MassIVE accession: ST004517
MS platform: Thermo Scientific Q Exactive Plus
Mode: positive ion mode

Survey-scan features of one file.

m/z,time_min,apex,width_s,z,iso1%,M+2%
146.060,4.54,1.4e6,5,1,9,-
159.092,4.54,1.2e6,4,-,-,-
224.112,4.54,9.1e5,6,2,20,-
132.081,4.54,6.6e5,5,-,-,-
130.065,4.54,6.2e5,5,-,-,-
206.095,4.54,5.0e5,4,-,-,-
275.110,4.55,1.0e6,3,1,11,-
332.182,4.56,1.2e6,4,1,14,-
116.071,4.59,9.4e5,27,-,-,-
209.139,4.64,2.9e6,8,1,8,-
254.196,4.64,1.9e6,7,1,11,-
316.197,4.64,1.0e6,10,1,12,-
162.055,4.64,5.9e5,5,1,8,-
312.165,4.64,5.8e5,4,1,12,-
122.097,4.67,6.2e5,6,1,7,-
139.123,4.67,6.0e5,4,-,-,-
183.113,4.67,4.7e5,4,-,-,-
209.081,4.68,5.2e5,4,-,-,-
326.038,4.70,9.6e5,4,1,11,9
218.139,4.70,7.1e5,4,1,10,-
314.208,4.71,6.9e5,7,1,17,-
261.145,4.72,2.4e6,3,1,10,-
187.144,4.73,5.6e5,5,1,9,-
295.129,4.75,1.2e6,4,1,15,-
192.069,4.75,5.5e5,5,-,-,-
249.124,4.78,1.2e6,3,1,14,-
231.170,4.82,1.2e6,4,1,10,-
190.123,4.82,4.8e5,5,1,14,-
218.103,4.83,1.5e6,4,1,9,-
268.176,4.87,1.9e6,7,1,12,-
223.118,4.87,1.6e6,6,1,10,-
240.144,4.87,1.3e6,5,1,9,-
234.134,4.87,5.3e5,5,1,10,-
190.050,4.88,2.2e6,4,1,9,-
210.634,4.88,5.2e5,3,2,18,-
201.160,4.92,2.3e6,5,1,10,-
209.154,4.92,7.2e5,4,1,13,-
279.144,4.95,1.0e6,4,1,12,-
315.185,4.95,7.2e5,7,-,-,-
295.115,5.01,6.1e5,4,1,9,-
337.103,5.03,5.1e5,5,1,18,-
305.157,5.04,8.2e5,3,1,17,-
88.076,5.05,2.8e6,48,-,-,-
407.239,5.05,5.9e5,20,1,21,-
415.219,5.05,5.2e5,4,1,16,-
89.060,5.05,5.2e5,18,-,-,-
265.155,5.09,6.4e5,6,1,15,-
207.065,5.10,1.3e6,4,1,11,-
225.076,5.10,1.2e6,5,1,11,-
144.081,5.12,1.9e6,4,1,10,-
360.223,5.12,1.1e6,9,1,17,-
161.108,5.12,4.4e5,4,-,-,-
342.212,5.13,4.0e6,5,1,15,2
297.155,5.13,2.8e6,3,1,12,-
286.140,5.16,6.7e5,4,1,11,-
295.129,5.17,2.0e6,3,1,15,-
282.155,5.17,7.9e5,4,-,-,-
254.124,5.17,5.7e5,4,-,-,-
225.119,5.21,4.9e5,4,2,23,-
337.103,5.22,8.2e5,4,1,15,-
328.160,5.24,5.8e5,4,-,-,-
356.191,5.24,5.6e5,3,-,-,-
253.165,5.26,3.7e6,6,1,11,1
298.223,5.26,2.2e6,6,1,13,-
270.191,5.26,1.8e6,5,1,11,-
247.108,5.28,4.9e5,6,-,-,-
245.186,5.30,1.6e6,3,1,11,-
360.213,5.33,4.6e5,3,1,14,-
208.061,5.34,3.4e6,3,1,10,-
162.055,5.34,9.5e5,3,1,8,-
262.119,5.36,5.1e5,3,1,12,-
217.097,5.42,7.1e5,5,1,15,-
295.165,5.42,5.2e5,4,1,21,-
323.170,5.44,6.9e5,4,1,14,-
288.192,5.45,9.7e5,5,1,13,-
223.154,5.47,5.4e5,12,1,11,-
88.076,5.48,2.8e6,19,-,-,-
349.183,5.48,1.1e6,3,1,16,-
298.150,5.48,6.4e5,6,-,-,-
107.049,5.49,5.4e5,7,1,8,-
149.023,5.51,5.3e5,665,-,-,-
113.964,5.52,9.5e5,37,-,-,-
254.103,5.52,5.4e5,4,-,-,-
404.249,5.53,1.0e6,8,1,22,-
346.197,5.54,9.4e5,3,1,15,-
345.214,5.54,5.9e5,6,1,13,-
312.202,5.56,3.0e6,4,1,13,2
267.144,5.56,1.8e6,4,1,12,-
239.149,5.56,1.0e6,7,1,9,-
307.153,5.56,6.8e5,3,2,28,-
372.186,5.56,4.7e5,17,-,-,-
386.238,5.60,2.7e6,4,1,17,-
341.181,5.60,1.8e6,3,1,15,-
245.186,5.60,1.7e6,3,1,12,-
291.086,5.63,1.3e6,3,1,15,-
225.124,5.64,6.8e5,4,-,-,-
265.118,5.66,1.1e6,4,1,12,-
88.076,5.68,2.6e6,6,-,-,-
393.152,5.69,9.1e5,4,1,14,-
238.201,5.69,5.3e5,4,1,13,-
158.097,5.71,1.2e6,5,1,8,-
214.086,5.71,6.4e5,4,1,13,-
372.186,5.71,4.8e5,3,1,18,-
314.217,5.72,3.5e6,6,1,13,2
297.191,5.72,1.6e6,6,1,13,-
342.249,5.72,8.8e5,6,1,17,-
209.154,5.74,5.9e5,4,1,14,-
346.197,5.82,1.3e6,4,1,17,-
367.196,5.83,5.6e5,4,1,19,-
193.144,5.84,9.2e5,5,1,10,-
238.201,5.84,8.1e5,6,1,11,-
448.275,5.85,9.6e5,9,1,22,-
263.103,5.85,4.4e5,4,1,13,-
393.209,5.87,7.4e5,4,1,17,-
88.076,5.90,2.7e6,13,-,-,-
291.174,5.91,5.2e5,3,1,15,-
377.146,5.92,2.0e6,4,1,15,2
204.114,5.95,7.3e5,3,2,18,-
416.213,5.95,7.0e5,15,1,18,-
303.192,5.96,8.2e5,3,1,16,-
430.265,5.98,2.6e6,3,1,18,-
385.207,5.98,1.3e6,3,1,17,-
325.140,5.98,5.1e5,4,1,20,-
199.060,5.98,4.4e5,4,-,-,-
269.175,6.00,3.7e6,3,1,16,-
158.097,6.00,4.4e5,8,-,-,-
463.123,6.01,3.8e6,17,1,24,5
245.186,6.02,1.5e6,3,1,12,-
342.176,6.03,9.3e5,8,1,16,-
370.207,6.05,4.7e5,9,1,15,-
289.118,6.06,5.5e5,4,1,15,-
314.217,6.06,5.2e5,4,1,11,-
356.228,6.08,2.6e6,4,1,15,-
311.170,6.08,1.9e6,4,1,13,-
267.180,6.08,7.0e5,11,1,11,-
283.175,6.08,4.5e5,7,1,15,-
204.114,6.10,6.2e5,4,2,19,-
358.244,6.11,3.3e6,6,1,16,3
341.217,6.11,6.6e5,6,1,17,-
265.144,6.12,7.5e5,4,1,17,-
298.186,6.13,6.0e5,4,1,11,43
492.301,6.17,8.2e5,9,1,20,5
411.222,6.18,5.4e5,3,1,17,-
302.150,6.21,3.1e6,9,1,17,2
437.236,6.21,6.6e5,3,1,17,-
268.028,6.22,5.3e5,4,-,-,-
88.076,6.23,2.7e6,10,-,-,-
474.291,6.23,1.1e6,13,1,23,-
337.176,6.30,5.4e5,5,1,21,-
460.239,6.31,7.2e5,15,1,21,-
429.233,6.32,1.1e6,4,1,21,-
323.160,6.32,6.4e5,5,1,14,-
565.155,6.34,5.6e5,6,1,27,-
347.124,6.34,5.0e5,4,1,17,-
226.127,6.34,4.5e5,4,2,24,-
342.176,6.35,5.7e5,3,-,-,-
268.139,6.37,6.8e5,5,1,10,-
192.066,6.39,1.8e6,4,1,10,-
146.060,6.39,1.1e6,5,1,8,-
232.155,6.40,1.1e6,3,1,11,-
536.328,6.44,7.4e5,8,1,27,6
402.270,6.46,2.6e6,5,1,18,3
385.243,6.46,4.7e5,5,1,15,-
358.244,6.47,6.4e5,4,1,16,-
254.048,6.47,5.2e5,3,1,12,-
504.338,6.49,3.7e6,4,1,24,4
491.289,6.49,1.4e6,8,-,-,-
386.202,6.49,1.0e6,8,1,16,-
481.262,6.49,6.5e5,3,1,25,-
312.202,6.49,5.8e5,4,-,-,-
455.249,6.49,5.0e5,3,1,20,-
355.196,6.50,2.1e6,4,1,16,-
400.254,6.50,1.3e6,7,1,16,-
328.233,6.50,7.1e5,12,-,-,-
88.076,6.52,2.6e6,8,-,-,-
360.213,6.52,5.0e5,4,1,18,-
263.149,6.54,1.1e6,4,1,13,-
209.117,6.54,9.8e5,7,1,13,-
88.076,6.56,2.6e6,9,-,-,-
227.128,6.56,1.9e6,4,1,12,-
342.212,6.58,7.2e5,5,1,15,-
383.206,6.58,5.9e5,4,1,19,-
369.118,6.61,3.9e6,3,1,18,3
177.055,6.61,2.1e6,4,1,10,-
504.265,6.61,7.7e5,13,1,23,-
700.351,6.61,5.8e5,4,1,40,-
302.207,6.61,4.7e5,4,1,16,-
518.317,6.62,1.0e6,4,1,23,-
473.259,6.62,1.0e6,4,1,21,-
343.090,6.62,5.1e5,4,1,17,-
366.166,6.62,5.0e5,4,1,14,-
269.175,6.69,8.3e5,4,1,17,-
481.134,6.71,6.6e5,4,1,26,-
580.354,6.71,6.4e5,9,1,27,6
279.170,6.71,1.1e6,4,1,14,-
334.176,6.73,4.6e5,15,-,-,-
548.364,6.76,3.4e6,3,1,26,6
446.296,6.76,1.9e6,5,1,22,3
525.288,6.76,6.2e5,3,1,23,-
351.107,6.76,5.7e5,4,1,19,-
